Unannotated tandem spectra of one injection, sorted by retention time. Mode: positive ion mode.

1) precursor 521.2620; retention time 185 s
519.308 133
519.243 139
444.246 204
443.243 999
441.710 117
425.243 117
363.109 123
257.100 107
159.115 196
77.044 107

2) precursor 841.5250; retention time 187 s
422.260 177
421.259 999
404.251 135
403.246 400
402.175 102
385.238 129
372.133 104
203.181 123
135.111 106
97.101 102

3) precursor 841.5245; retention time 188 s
423.256 78
422.262 281
421.257 999
404.253 105
403.249 344
386.241 133
385.240 235
259.243 102
237.109 54
163.145 70

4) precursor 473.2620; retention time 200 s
473.262 194
459.273 999
431.241 166
269.105 248
257.103 158
201.037 158
189.165 242
163.149 274
135.117 156
133.098 161

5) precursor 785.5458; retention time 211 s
726.366 92
484.725 78
464.174 80
454.299 513
453.296 999
451.281 90
355.222 84
349.163 83
315.186 84
177.053 147

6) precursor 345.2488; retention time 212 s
327.231 887
299.235 999
231.209 745
203.175 678
191.181 910
177.169 549
145.098 544
135.116 638
133.102 607
119.085 562

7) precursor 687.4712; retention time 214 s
626.969 45
610.292 47
373.231 48
357.234 102
356.227 436
355.867 46
355.225 999
345.239 59
309.088 45
188.981 41

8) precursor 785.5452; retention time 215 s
785.549 92
457.208 102
455.308 120
454.298 413
453.298 999
449.228 72
345.249 88
304.846 72
282.108 62
177.052 290

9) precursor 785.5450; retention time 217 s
529.282 77
455.307 184
454.305 213
453.297 999
435.275 83
391.924 79
311.133 74
255.217 83
215.186 74
177.053 430

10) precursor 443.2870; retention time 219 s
441.294 155
428.287 345
427.285 999
425.269 442
384.294 225
383.295 288
259.242 281
189.165 222
163.149 311
135.118 141

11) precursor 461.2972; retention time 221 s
444.282 203
443.281 999
426.272 130
425.269 303
407.261 96
397.272 132
382.281 105
381.280 151
379.263 158
259.244 124

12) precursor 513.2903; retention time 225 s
511.255 170
510.277 113
499.266 999
479.799 104
472.741 101
469.255 123
427.217 119
415.012 106
237.035 307
223.018 102

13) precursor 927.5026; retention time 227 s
828.438 50
663.302 53
439.193 136
438.194 465
437.193 999
437.099 52
421.884 47
377.145 50
353.828 54
311.255 48

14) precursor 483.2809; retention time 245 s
481.265 206
480.272 56
441.288 111
440.283 308
439.281 999
207.030 110

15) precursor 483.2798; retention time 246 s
483.273 842
481.262 105
453.247 66
446.253 47
441.287 84
440.285 334
439.283 999
407.060 41
257.228 48
207.024 68

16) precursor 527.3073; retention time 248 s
527.302 999
525.251 75
484.278 424
483.274 663
440.294 129
439.284 172
428.353 63
311.116 97
296.087 64
251.053 122

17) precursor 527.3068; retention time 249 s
525.278 387
485.276 279
484.273 486
483.270 999
440.286 248
439.280 747
252.062 221
251.056 472
185.135 231
133.088 221

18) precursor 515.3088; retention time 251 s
513.288 653
499.313 602
498.290 938
471.299 764
439.245 602
427.442 571
275.238 602
257.221 856
237.042 999
147.085 530

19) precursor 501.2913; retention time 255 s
501.285 999
499.295 74
487.294 152
485.302 86
461.229 80
430.191 70
397.444 79
226.945 112
147.124 85
105.068 66

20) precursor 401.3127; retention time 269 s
399.301 125
385.271 147
384.297 296
383.296 999
365.284 113
219.139 112
203.179 121
193.122 179
177.166 132
135.114 141

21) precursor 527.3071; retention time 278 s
525.287 838
509.287 266
497.301 481
497.275 307
453.296 444
451.242 266
251.054 999
221.044 298
163.160 302
50.899 280

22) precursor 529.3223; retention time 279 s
527.296 999
500.727 155
497.290 143
489.285 180
455.273 217
451.247 495
450.282 157
316.120 132
252.058 129
251.055 298

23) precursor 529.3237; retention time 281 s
527.298 999
520.241 174
497.295 231
453.779 168
453.291 222
451.246 764
449.259 225
387.978 168
251.051 295
222.048 203

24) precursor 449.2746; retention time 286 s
447.282 517
441.739 272
431.280 272
365.669 259
292.920 231
279.141 241
253.119 223
208.986 254
173.021 999
141.161 231

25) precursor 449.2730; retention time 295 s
449.267 999
447.177 63
410.234 88
402.100 63
369.150 72
260.975 63
214.180 64
177.153 62
173.019 107
158.962 82

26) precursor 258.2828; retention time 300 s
258.280 999
256.262 163
240.269 79
219.918 75
215.975 87
214.238 76
207.118 76
197.024 75
189.973 92
134.954 82

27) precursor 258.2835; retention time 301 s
256.264 489
240.076 540
226.115 561
224.117 489
218.969 500
204.138 510
189.164 479
179.962 999
134.940 571
125.028 540

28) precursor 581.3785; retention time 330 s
519.134 742
483.714 999
475.863 871
453.147 685
446.680 699
413.934 742
358.319 899
269.186 756
142.067 771
117.093 871

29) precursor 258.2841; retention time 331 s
258.281 999
256.265 88
239.151 99
218.986 45
197.982 73
196.150 43
179.965 57
176.129 48
162.972 43
150.140 41

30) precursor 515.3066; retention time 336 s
498.242 999
486.120 815
462.234 753
425.761 876
403.238 876
339.114 800
337.299 769
306.150 769
292.158 969
275.241 938

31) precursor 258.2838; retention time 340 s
258.280 999
256.262 85
211.862 34
198.132 34
186.870 29
183.139 35
179.966 53
160.932 48
95.086 27
57.005 29

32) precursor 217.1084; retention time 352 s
217.105 999
215.058 82
214.780 67
178.946 81
178.132 76
163.127 70
159.088 92
137.963 71
134.112 81
107.085 71

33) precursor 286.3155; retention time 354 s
284.294 999
275.152 585
266.145 682
260.950 621
240.082 646
231.176 731
172.054 634
128.107 634
113.060 560
109.100 609

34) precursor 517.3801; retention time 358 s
515.349 999
490.244 620
473.286 689
384.879 677
361.877 723
324.834 620
277.265 757
257.224 849
175.037 666
153.130 608

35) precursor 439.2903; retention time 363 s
437.234 276
418.184 263
410.270 263
397.267 999
371.170 469
370.036 219
340.864 219
288.921 352
134.095 250
123.119 223

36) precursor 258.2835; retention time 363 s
256.297 602
256.271 999
240.262 627
196.979 474
170.010 551
164.942 589
159.112 512
127.108 551
125.073 781
116.107 589

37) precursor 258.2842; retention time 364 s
256.297 999
240.257 777
216.926 777
215.110 682
184.972 730
179.001 619
176.013 952
135.012 619
126.139 745
113.128 825

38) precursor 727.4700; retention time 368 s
727.461 999
691.389 130
661.467 96
649.234 132
417.672 112
335.119 102
328.897 110
311.255 92
257.128 98
251.128 108

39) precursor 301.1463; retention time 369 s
299.185 999
283.109 741
279.164 822
258.249 773
220.934 741
210.944 709
204.932 709
141.051 806
138.180 918
111.120 886

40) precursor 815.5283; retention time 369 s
813.532 999
794.395 897
668.653 602
652.128 564
584.733 640
512.241 551
499.253 551
171.076 576
153.095 730
145.122 615

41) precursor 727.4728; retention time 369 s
723.402 633
682.340 647
631.277 999
607.660 633
558.173 718
441.257 675
323.151 619
314.124 675
255.217 675
171.112 745

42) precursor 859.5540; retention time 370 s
843.474 999
785.559 715
781.319 835
589.291 835
552.228 715
459.252 775
314.281 731
275.242 761
226.952 835
107.931 835

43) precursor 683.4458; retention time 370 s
683.438 999
680.461 111
675.972 132
659.198 145
643.202 112
555.188 126
554.192 206
539.181 132
269.049 126
177.111 153

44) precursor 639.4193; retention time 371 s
619.765 775
595.254 525
555.184 662
554.182 999
519.160 725
509.189 849
493.167 550
279.052 687
265.075 625
220.941 512

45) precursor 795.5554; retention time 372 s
795.548 999
793.537 222
792.367 77
755.844 70
728.461 84
637.534 70
592.920 71
441.279 73
331.005 67
314.272 92

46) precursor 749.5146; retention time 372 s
746.572 848
485.396 462
427.314 537
379.289 594
340.975 443
265.167 490
259.931 443
159.967 471
133.086 999
97.064 462

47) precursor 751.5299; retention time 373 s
751.519 999
749.498 123
687.148 73
508.125 71
409.291 86
345.159 73
292.250 78
288.915 81
226.951 75
189.156 71

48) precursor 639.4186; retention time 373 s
639.409 999
637.228 69
597.207 73
555.179 94
554.181 126
542.111 71
537.199 80
509.184 141
214.119 113
99.011 71

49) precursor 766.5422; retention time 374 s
704.124 922
616.835 845
601.778 738
520.560 784
478.689 707
362.120 769
293.050 707
248.217 753
247.201 999
209.116 891

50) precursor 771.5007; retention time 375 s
756.919 830
728.004 847
716.313 880
707.510 999
563.236 880
317.009 830
215.090 779
140.959 864
134.091 779
133.090 796

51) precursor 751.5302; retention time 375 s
751.519 999
749.506 190
749.374 78
651.541 49
588.755 60
495.557 51
417.222 50
378.341 58
273.182 48
175.114 98

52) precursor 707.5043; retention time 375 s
705.476 999
686.231 150
639.398 186
611.686 181
335.263 214
297.167 134
265.164 147
226.948 139
151.080 197
122.073 181

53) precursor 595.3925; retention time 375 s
567.338 749
537.792 866
514.308 699
510.303 733
507.107 699
476.280 816
271.153 716
200.098 816
185.089 733
121.105 999

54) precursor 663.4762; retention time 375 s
661.451 999
643.377 217
538.171 198
537.185 221
512.036 206
507.210 194
348.142 206
337.274 313
317.257 194
200.151 191

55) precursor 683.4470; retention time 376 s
598.323 938
554.179 999
539.482 969
520.150 817
509.190 908
354.884 802
252.825 741
243.116 877
133.083 741
126.027 756

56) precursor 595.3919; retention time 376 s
591.399 861
564.307 775
550.334 861
544.713 792
513.274 913
509.331 947
328.168 930
243.946 999
229.129 844
117.089 861

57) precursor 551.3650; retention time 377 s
548.820 888
529.099 999
526.981 920
501.756 840
493.308 936
469.223 840
315.285 793
205.015 872
187.130 936
163.000 888

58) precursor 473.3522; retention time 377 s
465.148 838
437.253 662
436.214 749
409.686 646
326.170 999
319.042 662
298.066 646
161.132 646
159.115 691
109.108 823

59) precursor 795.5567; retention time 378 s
793.531 999
793.356 284
792.707 271
728.464 265
727.431 493
567.251 333
529.327 265
397.280 296
213.170 327
173.076 308

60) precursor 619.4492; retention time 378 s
617.423 999
616.362 174
588.126 144
544.301 131
537.126 168
470.010 180
175.100 125
160.948 134
129.052 125
121.030 150

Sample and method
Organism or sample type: Cyanobacteria
Instrument: maXis
Preparation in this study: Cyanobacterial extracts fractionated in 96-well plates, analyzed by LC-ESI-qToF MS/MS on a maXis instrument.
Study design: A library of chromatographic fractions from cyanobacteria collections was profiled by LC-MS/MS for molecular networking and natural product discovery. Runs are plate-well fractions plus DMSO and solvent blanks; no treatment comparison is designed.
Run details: method: LC-ESI-qToF MS/MS, maXis
Project: Cyanobacteria
